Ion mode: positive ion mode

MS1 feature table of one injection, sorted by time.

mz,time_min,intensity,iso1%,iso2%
641.073,13.50,1.9e1,-,-
1124.250,13.50,1.8e1,-,-
524.198,13.50,1.6e1,-,-
778.748,13.50,1.6e1,-,-
513.695,13.50,1.5e1,-,-
939.409,13.50,1.4e1,-,-
304.963,13.51,6.4e1,-,-
473.239,13.51,5.3e1,-,-
713.138,13.51,5.1e1,-,-
510.189,13.51,3.9e1,56,-
1469.630,13.51,2.5e1,-,-
521.197,13.51,2.4e1,-,-
1447.677,13.51,2.2e1,65,-
111.121,13.51,2.0e1,-,-
115.972,13.51,1.6e1,-,-
578.154,13.52,6.6e1,-,-
894.423,13.52,4.1e1,52,-
693.149,13.52,3.0e1,-,-
781.754,13.52,2.3e1,-,-
247.046,13.52,2.0e1,-,-
1560.475,13.52,1.7e1,-,-
289.595,13.52,1.4e1,-,-
1506.579,13.53,4.5e1,-,-
510.205,13.53,3.8e1,-,-
1018.370,13.53,3.5e1,-,-
539.656,13.53,2.7e1,-,-
1009.409,13.53,2.1e1,-,-
917.436,13.54,7.8e1,-,-
780.260,13.54,3.7e1,-,-
1045.354,13.54,1.6e1,-,-
271.585,13.55,2.0e1,-,-
1559.506,13.55,1.5e1,-,-
270.590,13.56,3.9e1,-,-
780.747,13.56,3.0e1,-,-
101.076,13.56,2.2e1,-,-
269.084,13.56,1.8e1,-,-
336.311,13.56,5.4e1,-,-
184.984,13.56,3.4e1,-,-
529.327,13.56,2.6e1,-,-
1559.506,13.56,1.5e1,-,-
145.956,13.56,1.5e1,-,-
582.175,13.57,1.8e1,-,-
580.176,13.58,2.8e1,-,-
1043.327,13.58,2.2e1,-,-
271.087,13.59,5.9e1,-,-
291.098,13.59,2.5e1,-,-
939.405,13.60,1.6e1,-,-
973.346,13.61,2.1e1,-,-
142.991,13.61,1.4e1,-,-
184.980,13.61,4.8e1,-,-
243.878,13.61,2.8e1,-,-
145.960,13.61,1.8e1,-,-
641.074,13.64,2.2e1,-,-
491.128,13.64,1.9e1,-,-
534.249,13.65,3.7e1,-,-
271.082,13.65,3.1e1,-,-
418.215,13.66,2.5e1,-,-
182.964,13.67,2.6e1,-,-
263.230,13.68,3.5e1,-,-
141.986,13.68,3.0e1,-,-
100.017,13.68,1.7e1,-,-
113.969,13.69,1.8e1,-,-
542.155,13.69,1.7e1,-,-
158.961,13.72,1.5e1,-,-
457.206,13.72,3.9e1,-,-
334.133,13.72,1.6e1,-,-
417.216,13.73,8.0e1,-,-
302.964,13.73,3.1e1,-,-
101.078,13.73,1.4e1,-,-
186.977,13.74,3.5e1,-,-
607.201,13.74,3.1e1,-,-
115.969,13.74,2.9e1,-,-
491.135,13.74,2.5e1,-,-
376.305,13.75,2.9e1,-,-
101.074,13.75,2.5e1,-,-
269.959,13.75,1.4e1,-,-
747.359,13.77,3.0e1,-,-
184.984,13.78,5.9e1,-,-
545.346,13.78,3.5e1,-,-
100.015,13.78,1.8e1,-,-
154.966,13.78,1.6e1,-,-
142.989,13.78,1.9e1,-,-
143.964,13.79,5.4e1,-,-
546.348,13.79,2.4e1,-,-
337.262,13.81,6.5e1,-,-
457.209,13.81,2.4e1,-,-
141.982,13.82,3.5e1,-,-
491.135,13.83,2.1e1,-,-
141.956,13.83,1.7e1,-,-
417.219,13.84,5.1e1,-,-
158.964,13.84,2.5e1,-,-
140.998,13.85,3.7e1,-,-
337.256,13.87,4.8e1,-,-
418.221,13.87,1.6e1,-,-
447.205,13.88,1.9e1,-,-
338.267,13.88,1.8e1,-,-
145.957,13.90,3.3e1,-,-
165.987,13.90,2.7e1,-,-
113.018,13.91,3.0e1,-,-
145.955,13.92,2.6e1,-,-
223.980,13.92,2.1e1,-,-
245.870,13.92,2.1e1,-,-
417.212,13.94,4.3e1,-,-
223.984,13.94,2.2e1,-,-
284.910,13.94,2.1e1,-,-
117.961,13.94,1.5e1,-,-
182.960,13.94,3.4e1,-,-
241.879,13.94,1.8e1,-,-
141.981,13.95,5.2e1,-,-
138.980,13.95,1.4e1,-,-
284.894,13.96,2.1e1,-,-
100.019,13.96,2.0e1,-,-
139.991,13.97,8.0e1,-,-
184.983,13.98,6.3e1,-,-
186.978,13.99,2.9e1,-,-
457.208,13.99,2.4e1,-,-
141.959,13.99,1.8e1,-,-
140.998,13.99,4.1e1,-,-
352.308,14.02,3.5e1,-,-
311.241,14.02,2.5e1,-,-
142.991,14.02,2.3e1,-,-
100.013,14.03,1.6e1,-,-
184.985,14.05,6.9e1,-,-
186.977,14.05,3.4e1,-,-
337.253,14.06,5.6e1,-,-
371.082,14.07,5.1e1,-,-
140.994,14.07,4.3e1,-,-
447.096,14.07,3.1e1,-,-
429.060,14.07,2.4e1,-,-
488.084,14.07,2.0e1,-,-
337.259,14.08,5.4e1,-,-
245.220,14.08,1.6e1,-,-
113.968,14.08,1.5e1,-,-
113.020,14.11,3.0e1,-,-
245.873,14.11,1.6e1,-,-
397.353,14.12,2.6e1,-,-
353.311,14.13,4.9e1,-,-
279.076,14.14,2.7e1,-,-
225.036,14.14,2.2e1,-,-
223.157,14.14,1.9e1,-,-
261.215,14.15,7.8e1,-,-
333.133,14.15,5.4e1,-,-
339.128,14.15,2.9e1,-,-
947.420,14.15,2.0e1,-,-
457.193,14.15,1.7e1,-,-
610.324,14.16,4.8e1,-,-
223.987,14.17,2.0e1,-,-
117.964,14.17,1.4e1,-,-
165.991,14.20,1.9e1,-,-
533.380,14.21,3.1e1,-,-
385.170,14.21,4.2e1,-,-
271.075,14.21,3.9e1,-,-
498.270,14.21,2.9e1,-,-
245.868,14.21,1.8e1,-,-
728.435,14.22,6.8e1,-,-
186.979,14.23,3.5e1,-,-
101.076,14.23,2.1e1,-,-
273.071,14.23,1.9e1,-,-
337.254,14.24,3.1e1,-,-
707.352,14.24,1.5e1,-,-
140.997,14.25,4.5e1,-,-
113.968,14.25,1.5e1,-,-
143.962,14.26,6.7e1,-,-
615.338,14.26,1.7e1,-,-
384.169,14.27,8.1e1,44,-
729.441,14.27,2.3e1,-,-
115.966,14.27,2.1e1,-,-
712.405,14.28,5.5e1,-,-
433.227,14.29,3.1e1,-,-
145.956,14.29,2.7e1,-,-
601.369,14.29,2.4e1,-,-
672.373,14.29,2.3e1,-,-
617.375,14.30,7.9e1,-,-
616.362,14.30,5.8e1,-,-
599.368,14.31,7.9e1,-,-
615.364,14.31,3.8e1,-,-
245.872,14.31,2.0e1,-,-
141.983,14.32,4.4e1,-,-
243.875,14.32,4.3e1,-,-
243.880,14.33,4.8e1,-,-
487.340,14.33,1.6e1,-,-
245.876,14.34,2.0e1,-,-
184.982,14.35,6.9e1,-,-
101.073,14.38,2.1e1,-,-
184.985,14.39,6.6e1,-,-
331.275,14.39,1.5e1,-,-
290.594,14.41,3.5e1,-,-
139.988,14.43,7.5e1,-,-
338.325,14.43,1.7e1,-,-
545.328,14.43,1.4e1,-,-
115.971,14.44,2.4e1,-,-
145.962,14.44,2.0e1,-,-
613.168,14.45,3.3e1,45,-
243.877,14.46,4.1e1,-,-
641.062,14.46,2.2e1,-,-
367.171,14.48,4.1e1,-,-
369.164,14.48,2.7e1,-,-
536.150,14.48,2.6e1,-,-
145.953,14.48,2.1e1,-,-
143.963,14.49,4.7e1,-,-
1024.368,14.49,2.8e1,-,-
1122.250,14.49,1.4e1,-,-
502.188,14.49,6.8e1,-,-
352.302,14.49,5.5e1,32,-
101.077,14.49,3.0e1,-,-
100.014,14.49,1.8e1,-,-
568.093,14.49,1.7e1,-,-
482.436,14.49,1.4e1,-,-
312.250,14.50,8.0e1,-,-
484.243,14.50,3.3e1,-,-
540.652,14.50,2.8e1,-,-
243.882,14.50,2.8e1,-,-
1503.551,14.50,2.7e1,-,-
503.682,14.50,1.6e1,-,-
538.497,14.50,1.6e1,-,-
270.587,14.51,6.0e1,-,-
1022.374,14.51,5.3e1,-,-
685.061,14.51,3.6e1,-,-
538.148,14.51,2.3e1,-,-
468.241,14.51,1.9e1,-,-
493.187,14.51,1.8e1,-,-
165.992,14.51,1.7e1,-,-
480.424,14.51,1.6e1,-,-
511.190,14.52,6.7e1,65,-
988.429,14.52,5.5e1,-,-
542.154,14.52,4.6e1,-,-
391.205,14.52,2.2e1,-,-
506.436,14.52,2.0e1,-,-
576.499,14.52,1.9e1,-,-
622.574,14.52,1.6e1,-,-
527.205,14.53,3.4e1,-,-
613.162,14.53,1.6e1,-,-
1020.369,14.53,1.6e1,-,-
1023.363,14.54,6.6e1,49,29
537.157,14.54,3.7e1,-,-
550.487,14.54,2.0e1,-,-
564.500,14.54,1.9e1,-,-
763.412,14.54,1.6e1,-,-
588.503,14.54,1.4e1,-,-
290.598,14.54,6.5e1,-,-
271.586,14.54,3.0e1,-,-
243.878,14.54,2.7e1,-,-
503.688,14.54,2.3e1,-,-
594.567,14.54,1.5e1,-,-
140.995,14.55,3.5e1,-,-
538.162,14.55,2.2e1,-,-
521.188,14.55,1.7e1,-,-
507.222,14.56,4.6e1,-,-
578.149,14.56,4.1e1,-,-
536.152,14.56,2.7e1,-,-
1123.288,14.56,1.5e1,-,-
685.074,14.57,3.7e1,-,-
511.687,14.57,3.6e1,-,-
536.479,14.57,1.9e1,-,-
592.528,14.57,1.6e1,-,-
100.018,14.57,1.5e1,-,-
292.096,14.57,1.4e1,-,-
468.229,14.59,1.6e1,-,-
433.211,14.60,3.3e1,-,-
630.541,14.60,1.6e1,-,-
291.592,14.60,3.4e1,-,-
271.585,14.61,2.6e1,-,-
539.638,14.61,1.8e1,-,-
592.543,14.61,1.6e1,-,-
680.090,14.61,1.4e1,-,-
284.895,14.62,2.2e1,-,-
526.484,14.63,1.6e1,-,-
141.984,14.64,3.9e1,-,-
145.954,14.64,2.2e1,-,-
552.512,14.65,2.1e1,-,-
562.479,14.65,1.6e1,-,-
639.069,14.65,5.1e1,-,-
367.610,14.65,3.3e1,-,-
580.163,14.65,1.8e1,-,-
478.397,14.65,1.6e1,-,-
532.446,14.65,1.4e1,-,-
682.305,14.66,8.2e1,-,-
738.316,14.66,6.8e1,-,-
724.315,14.66,5.3e1,-,-
636.247,14.66,4.7e1,-,-
588.709,14.66,2.2e1,-,-
100.014,14.66,2.0e1,-,-
508.453,14.67,3.3e1,-,-
480.420,14.67,1.8e1,-,-
640.263,14.67,1.4e1,-,-
165.987,14.67,1.4e1,-,-
534.461,14.68,2.1e1,-,-
590.506,14.68,1.8e1,-,-
101.511,14.68,1.6e1,-,-
676.597,14.68,1.5e1,-,-
1023.378,14.69,2.7e1,-,-
450.241,14.69,2.1e1,-,-
638.596,14.69,1.4e1,-,-
529.352,14.70,4.7e1,-,-
506.438,14.70,2.6e1,-,-
117.965,14.70,1.5e1,-,-
966.444,14.71,2.7e1,-,-
548.476,14.71,1.7e1,-,-
1024.377,14.71,1.7e1,-,-
145.958,14.72,3.1e1,-,-
184.985,14.73,6.9e1,-,-
574.503,14.73,1.8e1,-,-
113.968,14.73,1.4e1,-,-
270.590,14.74,2.0e1,-,-
522.459,14.75,2.3e1,-,-
682.094,14.75,1.5e1,-,-
550.489,14.76,2.4e1,-,-
767.400,14.76,2.4e1,-,-
524.471,14.76,2.1e1,-,-
636.591,14.76,1.8e1,-,-
990.451,14.76,1.5e1,-,-
967.466,14.76,3.9e1,-,-
290.598,14.76,2.3e1,-,-
526.487,14.76,1.5e1,-,-
1024.394,14.76,1.4e1,-,-
606.542,14.77,2.3e1,-,-
520.446,14.77,2.3e1,-,-
732.378,14.77,1.7e1,-,-
245.875,14.78,3.3e1,-,-
142.991,14.78,2.5e1,-,-
632.574,14.78,2.1e1,-,-
540.512,14.78,1.8e1,-,-
243.878,14.79,6.1e1,-,-
304.962,14.80,4.3e1,-,-
239.227,14.80,2.8e1,-,-
536.475,14.80,2.5e1,-,-
562.489,14.80,2.3e1,-,-
582.187,14.80,2.0e1,-,-
354.314,14.81,4.8e1,-,-
640.076,14.81,1.7e1,-,-
873.443,14.82,5.1e1,-,-
540.163,14.82,2.8e1,-,-
630.565,14.82,1.8e1,-,-
241.880,14.82,1.4e1,-,-
526.480,14.82,2.5e1,-,-
468.418,14.82,2.4e1,-,-
524.484,14.82,2.3e1,-,-
560.480,14.83,2.2e1,-,-
315.268,14.83,1.8e1,-,-
466.407,14.83,1.7e1,-,-
533.444,14.83,1.5e1,-,-
466.232,14.84,3.6e1,-,-
352.154,14.84,3.2e1,-,-
223.983,14.84,3.2e1,-,-
548.473,14.84,2.7e1,-,-
608.561,14.84,2.3e1,-,-
662.597,14.84,2.0e1,-,-
506.445,14.85,2.1e1,-,-
518.431,14.85,1.5e1,-,-
520.450,14.86,3.6e1,-,-
450.249,14.86,2.8e1,-,-
271.090,14.86,2.7e1,-,-
283.274,14.87,7.9e1,-,-
580.172,14.87,3.6e1,-,-
568.539,14.87,2.4e1,-,-
540.524,14.87,2.3e1,-,-
590.510,14.87,2.1e1,-,-
564.514,14.87,2.8e1,-,-
604.542,14.87,2.2e1,-,-
270.085,14.87,1.9e1,-,-
596.568,14.87,1.8e1,-,-
688.093,14.87,1.6e1,-,-
509.241,14.88,3.5e1,-,-
970.464,14.88,3.4e1,-,-
620.562,14.88,2.4e1,-,-
622.580,14.88,2.3e1,-,-
642.444,14.88,2.3e1,-,-
545.163,14.88,2.0e1,-,-
609.157,14.88,1.6e1,-,-
682.113,14.89,3.2e1,-,-
494.429,14.89,2.6e1,-,-
664.616,14.89,2.0e1,-,-
594.552,14.90,3.2e1,-,-
142.993,14.90,2.9e1,-,-
101.511,14.90,2.2e1,-,-
713.156,14.90,2.1e1,-,-
1023.395,14.90,1.9e1,-,-
554.515,14.91,2.9e1,-,-
510.462,14.91,2.7e1,-,-
591.509,14.91,1.7e1,-,-
513.702,14.91,1.5e1,-,-
145.960,14.92,4.1e1,-,-
1013.420,14.92,2.0e1,-,-
672.578,14.92,1.9e1,-,-
645.076,14.92,1.8e1,-,-
113.523,14.92,1.6e1,-,-
687.074,14.93,4.0e1,-,-
580.165,14.93,3.7e1,-,-
650.615,14.93,2.2e1,-,-
506.430,14.93,2.1e1,-,-
638.604,14.93,2.0e1,-,-
619.534,14.93,1.9e1,-,-
239.230,14.93,3.0e1,-,-
550.490,14.93,2.8e1,-,-
546.471,14.93,2.3e1,-,-
533.454,14.93,1.7e1,-,-
969.484,14.94,6.3e1,-,-
138.979,14.94,2.8e1,-,-
602.508,14.94,2.2e1,-,-
117.966,14.94,1.7e1,-,-
